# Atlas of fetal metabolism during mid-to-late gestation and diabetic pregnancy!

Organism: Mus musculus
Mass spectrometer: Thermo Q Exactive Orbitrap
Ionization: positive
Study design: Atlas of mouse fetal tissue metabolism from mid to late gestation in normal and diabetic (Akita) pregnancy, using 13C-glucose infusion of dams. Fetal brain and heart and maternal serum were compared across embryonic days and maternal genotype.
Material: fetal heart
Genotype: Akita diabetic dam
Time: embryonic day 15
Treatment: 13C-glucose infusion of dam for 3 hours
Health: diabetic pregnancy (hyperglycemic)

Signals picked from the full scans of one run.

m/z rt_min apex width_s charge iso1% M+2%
300.844 14.01 1.0e4 29 - - -
278.862 14.01 9.2e3 29 - - -
473.975 14.01 8.7e3 25 - - -
382.887 14.01 7.4e3 25 - - -
328.833 14.01 5.8e3 14 - - -
259.937 14.01 4.9e3 18 - - -
169.086 14.01 4.5e3 82 - - -
225.196 14.01 4.1e3 138 - - -
490.892 14.01 3.9e3 14 - - -
319.879 14.01 3.9e3 14 - - -
104.082 14.01 3.8e3 53 - - -
118.050 14.01 3.7e3 82 - - -
462.146 14.01 3.3e3 25 - - -
303.903 14.07 6.4e3 152 - - -
216.123 14.07 4.3e3 75 - - -
129.066 14.07 3.7e3 32 - - -
337.898 14.19 1.6e5 28 - - -
354.925 14.19 1.1e5 28 - - -
359.880 14.19 4.5e4 28 - - -
386.818 14.19 1.4e4 28 - - -
258.119 14.19 9.8e3 39 - - -
416.872 14.19 9.1e3 21 - - -
400.896 14.19 8.8e3 18 - - -
405.850 14.19 7.2e3 21 - - -
257.967 14.19 6.9e3 145 - - -
421.826 14.19 6.2e3 14 - - -
553.942 14.19 4.6e3 14 - - -
439.839 14.19 4.2e3 21 - - -
106.069 14.19 4.2e3 29 - - -
156.138 14.19 3.9e3 29 - - -
186.185 14.19 3.8e3 68 - - -
112.076 14.19 3.6e3 39 - - -
342.854 14.25 5.3e4 25 - - -
364.836 14.25 4.2e4 28 - - -
399.845 14.25 6.5e3 21 - - -
462.855 14.25 6.4e3 25 - - -
380.810 14.25 5.9e3 25 - - -
143.048 14.25 5.6e3 169 - - -
408.800 14.25 5.0e3 14 - - -
474.871 14.25 4.3e3 14 - - -
